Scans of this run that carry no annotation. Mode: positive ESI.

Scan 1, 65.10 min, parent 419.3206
idx	Peak m/z	Int. (%)
1	71.049	9
2	85.052	28
3	99.098	8
4	107.119	4
5	113.057	4
6	127.106	79
7	141.137	7
8	148.965	33
9	167.069	10
10	195.037	6
11	215.156	5
12	261.160	25
13	275.179	100
14	279.221	11
15	289.229	33
16	293.180	30
17	307.273	13
18	359.259	6
19	362.262	9
20	363.221	13
21	375.214	5
22	388.178	4
23	401.385	58
24	402.203	8

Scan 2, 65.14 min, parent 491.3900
idx	Peak m/z	Int. (%)
1	135.110	6
2	149.177	7
3	191.194	5
4	195.092	5
5	210.218	5
6	233.277	7
7	261.308	8
8	269.278	4
9	277.288	6
10	295.231	6
11	297.298	4
12	311.348	6
13	319.232	6
14	333.252	5
15	361.229	4
16	367.381	4
17	377.388	9
18	379.398	13
19	389.337	5
20	403.300	6
21	433.478	8
22	441.539	32
23	445.360	5
24	446.409	7
25	453.176	12
26	455.216	30
27	459.352	5
28	473.510	100
29	474.444	22
30	476.428	5
31	483.011	10

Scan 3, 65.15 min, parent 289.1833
idx	Peak m/z	Int. (%)
1	95.087	14
2	98.985	25
3	106.088	23
4	113.982	11
5	116.910	24
6	125.001	28
7	134.011	11
8	138.909	10
9	160.979	18
10	162.975	35
11	172.973	100
12	174.916	93
13	177.067	14
14	188.998	11
15	190.982	13
16	223.014	9
17	224.966	29
18	226.964	14
19	287.009	11

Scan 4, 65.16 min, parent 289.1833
idx	Peak m/z	Int. (%)
1	83.014	7
2	94.945	11
3	107.014	7
4	109.067	4
5	114.084	4
6	130.983	6
7	135.143	18
8	149.172	16
9	161.135	7
10	163.070	10
11	172.936	12
12	177.177	14
13	181.188	6
14	191.128	17
15	193.035	9
16	205.189	7
17	207.213	10
18	215.175	25
19	221.050	7
20	223.180	28
21	225.005	24
22	227.230	10
23	229.150	59
24	230.041	13
25	231.160	14
26	232.116	28
27	233.262	14
28	243.265	22
29	244.114	6
30	245.263	7
31	246.056	6
32	253.089	4
33	270.294	4
34	271.269	100
35	272.111	23

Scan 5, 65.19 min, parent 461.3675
idx	Peak m/z	Int. (%)
1	99.124	33
2	113.110	9
3	141.062	72
4	149.049	14
5	155.101	49
6	289.182	100
7	303.093	74
8	307.185	45
9	321.158	29
10	443.441	11

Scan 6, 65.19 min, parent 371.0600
idx	Peak m/z	Int. (%)
1	116.969	13
2	195.038	100
3	268.953	8
4	311.000	11
5	329.011	15
6	353.047	5
7	371.058	7

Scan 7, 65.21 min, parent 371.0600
idx	Peak m/z	Int. (%)
1	129.031	6
2	194.953	21
3	241.175	6
4	259.123	16
5	294.960	9
6	310.991	8
7	328.949	100
8	353.038	18
9	355.072	41

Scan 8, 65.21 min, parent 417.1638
idx	Peak m/z	Int. (%)
1	117.011	86
2	147.022	20
3	147.118	10
4	159.022	3
5	165.033	22
6	181.037	4
7	210.994	6
8	229.005	14
9	305.037	8
10	331.089	7
11	361.100	31
12	387.153	7
13	417.163	100

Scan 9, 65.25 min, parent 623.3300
idx	Peak m/z	Int. (%)
1	117.011	100
2	147.022	16
3	147.118	7
4	159.022	19
5	165.033	18
6	211.054	13
7	215.085	14
8	229.005	6
9	323.180	7
10	331.089	6
11	353.191	11
12	361.100	15
13	371.202	5
14	387.153	4
15	417.163	14

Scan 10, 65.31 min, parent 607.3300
idx	Peak m/z	Int. (%)
1	223.054	4
2	224.057	5
3	241.065	1
4	242.067	2
5	243.070	1
6	279.117	23
7	280.121	30
8	281.123	15
9	297.128	4
10	298.131	6
11	299.133	3
12	335.182	2
13	336.184	4
14	337.185	3
15	343.089	2
16	344.092	4
17	345.097	2
18	354.196	2
19	361.099	2
20	362.103	2
21	400.154	2
22	401.158	2
23	418.167	2
24	419.172	2
25	494.197	3
26	495.201	4
27	551.263	5
28	607.328	100

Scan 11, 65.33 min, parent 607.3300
idx	Peak m/z	Int. (%)
1	159.093	8
2	215.134	6
3	216.122	8
4	223.023	16
5	224.037	12
6	225.091	6
7	241.021	28
8	242.050	18
9	243.073	8
10	271.186	18
11	272.315	26
12	273.234	18
13	279.092	72
14	280.107	64
15	281.138	22
16	297.128	30
17	298.135	28
18	299.140	10
19	335.187	41
20	336.178	67
21	337.173	47
22	343.093	11
23	344.096	11
24	353.188	9
25	354.185	16
26	355.249	7
27	399.148	6
28	400.179	11
29	437.162	6
30	438.129	12
31	493.252	17
32	494.250	57
33	495.251	35
34	549.366	9
35	550.335	74
36	551.310	100

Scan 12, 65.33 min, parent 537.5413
idx	Peak m/z	Int. (%)
1	254.251	11
2	271.278	6
3	281.299	28
4	282.282	100
5	299.309	62
6	310.314	11
7	327.341	6
8	537.542	4

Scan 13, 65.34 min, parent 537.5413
idx	Peak m/z	Int. (%)
1	253.285	9
2	281.279	100
3	282.211	19
4	299.289	34
5	309.328	11
6	519.535	14

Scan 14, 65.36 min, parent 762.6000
idx	Peak m/z	Int. (%)
1	184.035	100
2	185.021	30
3	185.987	12
4	744.694	4

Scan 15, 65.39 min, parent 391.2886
idx	Peak m/z	Int. (%)
1	71.064	16
2	113.052	32
3	148.935	66
4	166.997	19
5	260.999	16
6	279.115	100
7	373.258	9

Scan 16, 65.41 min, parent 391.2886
idx	Peak m/z	Int. (%)
1	149.005	68
2	167.087	19
3	261.053	15
4	279.165	100
5	373.414	13

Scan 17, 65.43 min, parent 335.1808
idx	Peak m/z	Int. (%)
1	205.032	5
2	213.144	9
3	215.194	7
4	223.002	23
5	243.196	44
6	271.160	39
7	277.122	11
8	279.107	100
9	281.153	5
10	305.160	4
11	317.247	5

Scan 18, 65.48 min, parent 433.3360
idx	Peak m/z	Int. (%)
1	98.985	63
2	149.025	100
3	208.956	5
4	210.953	9

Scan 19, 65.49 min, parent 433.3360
idx	Peak m/z	Int. (%)
1	85.095	44
2	99.059	21
3	127.090	64
4	141.102	78
5	148.958	25
6	208.895	7
7	210.960	8
8	274.311	7
9	275.152	86
10	287.911	5
11	289.137	100
12	293.228	35
13	307.238	32
14	319.061	12
15	320.905	83
16	322.024	6
17	322.912	66
18	323.847	4
19	377.187	7
20	415.427	20
21	416.347	8

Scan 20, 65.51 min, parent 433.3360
idx	Peak m/z	Int. (%)
1	85.097	50
2	99.056	21
3	127.076	70
4	141.087	80
5	148.973	24
6	210.978	4
7	273.740	4
8	275.069	100
9	289.229	93
10	293.250	28
11	307.128	28
12	318.956	8
13	320.945	40
14	322.945	32
15	377.147	5
16	415.443	17
17	416.387	8

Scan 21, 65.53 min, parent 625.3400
idx	Peak m/z	Int. (%)
1	361.078	11
2	362.088	16
3	363.091	12
4	417.175	43
5	418.151	100
6	419.148	97

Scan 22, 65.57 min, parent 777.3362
idx	Peak m/z	Int. (%)
1	184.021	8
2	307.206	4
3	364.291	9
4	385.339	24
5	386.259	23
6	387.265	12
7	388.305	10
8	390.330	25
9	391.407	32
10	392.327	100
11	393.373	44
12	413.300	5
13	471.430	6
14	521.367	6
15	537.655	6
16	552.604	5
17	580.096	4
18	592.671	9
19	605.592	6
20	606.706	8
21	636.767	8
22	646.495	4
23	670.438	4
24	701.700	5
25	714.736	8
26	716.814	10
27	717.854	4
28	718.725	14
29	719.739	13
30	731.958	5
31	733.683	8
32	734.727	6
33	742.056	10
34	758.597	24
35	759.710	65
36	760.807	25

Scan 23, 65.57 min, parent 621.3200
idx	Peak m/z	Int. (%)
1	159.082	2
2	193.043	2
3	213.166	3
4	215.145	7
5	223.054	6
6	241.198	2
7	243.177	3
8	271.208	18
9	279.117	15
10	335.181	18
11	377.095	1
12	427.067	2
13	433.159	12
14	453.128	8
15	509.190	30
16	565.254	7
17	621.317	100

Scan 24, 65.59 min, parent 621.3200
idx	Peak m/z	Int. (%)
1	215.106	5
2	241.196	8
3	271.156	14
4	279.081	5
5	335.164	17
6	433.161	13
7	453.205	6
8	509.214	44
9	565.250	100

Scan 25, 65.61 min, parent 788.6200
idx	Peak m/z	Int. (%)
1	184.005	100
2	185.071	19
3	186.053	6
4	603.581	8
5	770.868	10
6	788.625	17

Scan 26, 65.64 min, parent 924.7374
idx	Peak m/z	Int. (%)
1	343.185	17
2	409.376	18
3	502.302	18
4	560.422	16
5	582.478	45
6	592.521	41
7	621.768	18
8	637.577	46
9	639.686	13
10	640.590	21
11	660.409	61
12	669.547	40
13	670.436	19
14	672.239	30
15	680.831	35
16	684.699	36
17	688.653	42
18	697.636	18
19	702.360	11
20	724.362	39
21	781.924	22
22	793.032	72
23	794.762	17
24	812.680	28
25	839.587	27
26	842.498	36
27	864.461	85
28	866.765	44
29	881.303	32
30	889.652	88
31	895.221	63
32	906.527	60
33	907.757	100

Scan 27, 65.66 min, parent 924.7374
idx	Peak m/z	Int. (%)
1	283.328	33
2	325.184	14
3	339.324	15
4	375.170	27
5	474.430	14
6	477.567	23
7	489.038	17
8	496.403	17
9	497.563	14
10	554.603	12
11	585.261	40
12	602.681	47
13	614.629	28
14	615.665	15
15	642.474	18
16	668.632	15
17	669.871	51
18	695.846	24
19	742.432	19
20	766.609	26
21	783.522	30
22	828.598	21
23	837.035	18
24	839.497	13
25	848.639	27
26	861.768	14
27	864.084	11
28	867.021	15
29	871.944	38
30	879.036	14
31	881.641	39
32	894.135	35
33	895.488	24
34	896.708	17
35	906.742	100
36	907.438	16

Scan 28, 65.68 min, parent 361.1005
idx	Peak m/z	Int. (%)
1	146.932	16
2	165.023	13
3	210.983	11
4	223.088	8
5	279.056	33
6	304.957	100
7	331.159	23
8	343.292	10

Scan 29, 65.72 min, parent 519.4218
idx	Peak m/z	Int. (%)
1	137.052	8
2	141.133	9
3	149.139	8
4	151.147	4
5	165.105	9
6	183.010	5
7	209.140	6
8	239.133	17
9	247.253	7
10	248.252	4
11	249.221	5
12	255.276	8
13	265.226	20
14	277.183	5
15	283.276	12
16	293.341	54
17	295.143	18
18	311.327	34
19	313.365	5
20	333.326	8
21	351.209	13
22	361.339	17
23	371.303	5
24	379.276	54
25	381.298	4
26	389.312	17
27	407.258	66
28	445.445	6
29	461.481	7
30	463.434	8
31	469.657	6
32	483.571	8
33	500.800	10
34	501.526	100
35	502.422	19
36	503.405	10

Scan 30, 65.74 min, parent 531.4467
idx	Peak m/z	Int. (%)
1	113.147	18
2	127.081	22
3	148.994	12
4	183.088	51
5	233.174	52
6	249.160	6
7	259.219	4
8	273.213	9
9	279.256	4
10	291.135	7
11	317.278	5
12	331.146	100
13	345.295	14
14	349.223	54
15	417.435	5
16	418.499	12
17	419.425	11
18	475.680	6
19	513.525	34
20	514.489	4

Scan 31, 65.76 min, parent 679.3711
idx	Peak m/z	Int. (%)
1	184.112	6
2	217.240	5
3	231.226	4
4	299.358	10
5	309.282	12
6	341.398	14
7	353.351	6
8	372.313	4
9	385.390	11
10	408.320	4
11	423.472	9
12	433.356	7
13	434.295	6
14	485.104	22
15	538.910	6
16	549.459	5
17	550.610	5
18	551.543	5
19	590.640	5
20	591.780	5
21	593.805	7
22	601.219	7
23	602.623	4
24	603.246	9
25	605.375	4
26	619.620	16
27	621.698	6
28	623.671	35
29	633.640	5
30	634.777	16
31	643.732	9
32	660.663	10
33	661.588	100
34	662.648	61

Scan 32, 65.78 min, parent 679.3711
idx	Peak m/z	Int. (%)
1	323.279	5
2	324.300	5
3	339.415	5
4	381.394	4
5	450.165	4
6	543.527	5
7	567.509	9
8	605.626	5
9	619.227	5
10	621.677	5
11	623.441	12
12	634.795	7
13	635.753	4
14	661.523	100
15	662.623	49

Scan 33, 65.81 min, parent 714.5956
idx	Peak m/z	Int. (%)
1	307.190	5
2	441.354	51
3	469.516	4
4	551.560	100
5	565.569	7
6	679.645	5
7	696.841	7
8	697.666	4

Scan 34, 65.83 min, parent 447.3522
idx	Peak m/z	Int. (%)
1	85.112	24
2	99.105	19
3	141.054	69
4	148.992	4
5	289.113	100
6	307.156	35

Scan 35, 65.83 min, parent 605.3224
idx	Peak m/z	Int. (%)
1	159.082	11
2	193.043	8
3	213.166	11
4	215.145	29
5	223.054	22
6	241.065	7
7	243.177	11
8	271.209	59
9	279.117	100
10	297.128	15
11	335.181	51
12	343.090	8
13	361.100	6
14	493.196	7
15	549.259	6
16	605.322	69

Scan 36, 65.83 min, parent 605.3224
idx	Peak m/z	Int. (%)
1	159.014	5
2	215.089	11
3	223.032	9
4	241.047	11
5	243.144	6
6	271.172	45
7	279.083	43
8	297.099	14
9	335.154	100
10	343.044	4
11	353.170	5
12	437.123	4
13	493.229	22
14	549.254	74

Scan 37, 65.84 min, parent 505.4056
idx	Peak m/z	Int. (%)
1	125.137	8
2	147.154	5
3	156.107	4
4	169.065	6
5	171.106	8
6	177.142	8
7	179.125	5
8	197.186	5
9	207.228	5
10	221.007	7
11	223.198	5
12	245.304	6
13	249.279	5
14	253.892	5
15	267.193	5
16	280.947	4
17	283.044	5
18	293.202	5
19	299.225	5
20	305.284	10
21	309.264	9
22	334.323	7
23	357.440	5
24	360.271	5
25	377.124	7
26	386.442	17
27	395.412	8
28	397.413	7
29	403.293	9
30	407.362	9
31	429.380	18
32	449.340	13
33	461.332	10
34	463.423	15
35	487.503	100
36	488.460	56

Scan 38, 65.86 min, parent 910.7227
idx	Peak m/z	Int. (%)
1	333.918	9
2	335.186	15
3	352.430	20
4	358.099	11
5	397.357	14
6	404.849	15
7	444.459	25
8	490.370	8
9	507.434	7
10	515.186	8
11	518.527	12
12	539.521	15
13	609.720	9
14	614.034	20
15	628.285	14
16	650.446	19
17	663.647	16
18	672.497	18
19	696.201	24
20	698.067	14
21	715.405	14
22	735.780	11
23	746.442	17
24	770.328	8
25	782.311	9
26	796.813	14
27	831.691	10
28	833.470	7
29	837.261	9
30	847.923	16
31	852.731	25
32	853.652	9
33	864.703	10
34	866.610	9
35	892.974	100
36	893.985	14

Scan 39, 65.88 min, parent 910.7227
idx	Peak m/z	Int. (%)
1	285.295	17
2	296.353	11
3	347.407	16
4	375.696	29
5	413.280	16
6	474.268	25
7	475.026	21
8	476.830	15
9	551.624	12
10	606.372	25
11	609.537	29
12	622.714	15
13	625.972	23
14	659.206	11
15	665.628	23
16	682.754	32
17	729.523	28
18	734.794	26
19	755.457	15
20	764.129	33
21	775.676	22
22	776.632	13
23	780.499	13
24	803.978	28
25	815.430	12
26	822.875	11
27	824.811	23
28	825.765	14
29	827.702	36
30	831.738	34
31	849.137	15
32	867.780	12
33	874.763	33
34	892.915	100
35	893.793	19
36	897.477	31

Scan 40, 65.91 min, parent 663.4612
idx	Peak m/z	Int. (%)
1	217.020	6
2	439.208	12
3	495.272	100
4	551.334	92
5	607.398	32

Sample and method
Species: Mus musculus
Mass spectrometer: LTQ Orbitrap Velos
Preparation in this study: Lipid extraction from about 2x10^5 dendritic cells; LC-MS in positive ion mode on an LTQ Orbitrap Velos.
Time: 8 h
Treatment: West Nile virus wild type (WNV-NY)
Method: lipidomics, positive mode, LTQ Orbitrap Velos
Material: dendritic cells
Title: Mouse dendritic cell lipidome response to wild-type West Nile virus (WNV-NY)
